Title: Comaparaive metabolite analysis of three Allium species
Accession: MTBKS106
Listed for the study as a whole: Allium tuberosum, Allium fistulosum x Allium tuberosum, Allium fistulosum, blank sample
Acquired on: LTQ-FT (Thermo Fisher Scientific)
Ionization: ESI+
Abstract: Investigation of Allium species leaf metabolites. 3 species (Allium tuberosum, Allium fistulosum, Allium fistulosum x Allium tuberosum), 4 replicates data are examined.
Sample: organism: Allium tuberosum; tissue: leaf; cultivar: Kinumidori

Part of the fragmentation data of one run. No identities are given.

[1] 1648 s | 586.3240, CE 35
450.197:100 270.244:4 448.324:4 432.243:3 388.197:2

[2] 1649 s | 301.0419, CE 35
210.880:100 162.926:37 257.116:36 137.069:26 236.847:25 283.144:25 259.936:22 255.002:22 244.952:20 147.105:13 243.130:12 178.927:12 239.184:9 282.109:8 201.239:7 291.273:7 226.818:7 258.974:7 285.273:5 215.240:5 185.162:5 173.202:5 258.020:4 245.821:4 272.971:4 261.146:4 168.134:4 265.320:4 280.138:4 108.037:3 204.142:3 240.228:3 283.874:3 106.880:3 233.059:2 196.060:2

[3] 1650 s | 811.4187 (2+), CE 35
736.599:100 679.790:27 680.404:26 737.501:21 1164.487:20 788.036:17 722.600:14 1165.539:11 681.080:10 801.808:8 1065.544:8 665.862:7 793.670:7 666.515:6 1221.633:6 1066.533:5 1222.640:5 789.014:4 792.878:3 727.666:3 1166.561:3 994.513:3 308.254:3 723.472:3 995.410:3 555.518:2 1358.507:2

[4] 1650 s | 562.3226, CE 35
270.165:100 432.197:50 500.352:48 418.322:18 548.673:12 533.563:11 544.349:11 370.318:10 475.177:8 252.069:8 400.321:7 414.338:7 330.289:6 553.348:6 187.135:4 460.476:4 531.301:3 288.281:3 340.225:3 204.830:3 554.082:2 247.125:2 210.024:2 501.240:2 502.177:2

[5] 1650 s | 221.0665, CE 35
177.001:100 175.070:81 203.055:66 193.005:64 149.037:46 179.130:24 191.138:24 199.852:22 147.069:20 165.058:18 204.841:18 177.970:17 206.066:17 190.138:10 161.135:8 180.150:7 159.103:6 194.919:6 214.271:5 203.840:5 107.138:5 142.829:4 137.011:4 151.143:3 162.972:2 133.005:2 155.988:2

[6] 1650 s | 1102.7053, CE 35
665.315:100 666.368:49 485.340:22 1083.568:22 647.284:22 1084.711:20 1043.572:17 486.332:11 648.495:11 1044.557:10 892.309:10 607.293:9 971.485:9 893.378:8 891.365:7 608.254:6 1057.356:6 514.453:5 834.253:5 391.265:5 835.371:4 487.276:4 372.180:3 633.405:3 504.259:3 874.263:3 1073.380:3 1074.644:3 515.425:3 598.384:3 970.447:3 812.647:3 875.172:3 981.338:3 859.471:3 745.204:3

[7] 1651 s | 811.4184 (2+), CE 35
736.584:100 679.857:34 680.541:24 737.494:20 788.152:17 1164.553:15 722.651:14 666.050:13 1165.509:10 793.108:7 1065.526:6 1221.527:6 802.124:5 1066.499:4 788.984:4 1222.615:4 794.034:4 994.403:4 727.713:3 1166.539:3 801.324:3 308.119:3 456.217:2 538.330:2

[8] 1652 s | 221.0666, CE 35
176.898:100 193.123:96 175.041:56 203.076:55 199.954:29 149.072:22 194.861:18 205.910:14 133.132:12 178.012:10 204.989:9 147.042:9 189.167:9 161.071:7 207.171:7 157.034:6 195.974:6 198.174:6 133.915:6 180.182:5 204.094:5 126.998:5 184.841:4 163.148:4 210.006:4 208.995:3 143.028:3 137.081:3 191.081:3 125.114:3 207.782:2 73.989:2

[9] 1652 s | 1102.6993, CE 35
665.248:100 666.357:75 647.380:52 485.377:40 1084.479:40 486.400:27 648.325:24 1083.539:21 1044.532:21 1043.289:21 1057.697:20 608.187:18 1020.124:17 892.422:16 893.481:15 607.301:15 971.508:13 891.452:13 989.382:12 1076.754:10 339.184:9 980.601:9 357.155:8 1074.647:8 487.293:6 746.309:6 514.423:6 713.127:6 995.712:5 857.592:5 1070.363:5 691.343:5 977.206:5 535.763:4 619.176:4 1010.887:4

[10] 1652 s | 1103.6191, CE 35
1058.076:100 980.513:53 1077.003:51 1020.183:41 822.626:38 981.548:32 971.630:30 823.472:24 666.489:20 916.456:20 563.295:19 691.430:19 893.461:18 995.390:15 970.920:14 894.603:13 667.453:12 922.191:12 790.168:12 1085.666:10 648.445:9 1084.634:8 1077.961:8 1048.905:7 1064.699:7 1063.792:7 485.275:7 692.432:7 982.598:7 1021.217:6 665.563:6 757.148:6 564.314:6 996.113:6 824.440:5 939.346:5

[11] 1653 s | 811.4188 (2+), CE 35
736.997:100 736.318:94 680.060:77 788.086:33 1164.528:27 666.549:17 722.577:17 793.312:16 1165.532:16 1065.508:13 680.908:11 1221.591:11 801.695:10 665.804:9 1066.637:7 1222.605:7 1166.544:6 727.691:6 723.441:6 994.451:5 308.191:4 788.937:4 737.922:4 728.502:4 995.671:3 456.150:3 794.406:2 1223.593:2 538.283:2 439.099:2 795.335:2 714.663:2 626.377:2

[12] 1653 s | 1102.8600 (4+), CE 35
1282.656:100 1412.067:77 1172.639:71 1057.803:65 666.381:64 1137.538:61 1369.555:58 1190.085:54 665.326:50 1331.701:46 1076.823:41 980.479:36 1020.149:33 1084.755:29 1233.694:26 1239.700:26 1196.233:25 893.519:24 822.564:24 1166.542:22 971.044:22 1044.494:21 1234.356:19 1368.909:15 648.317:15 789.961:15 647.378:14 1240.334:14 563.513:12 1063.738:10 1184.332:10 1143.291:10 1237.591:9 486.297:9 981.603:8 995.398:8
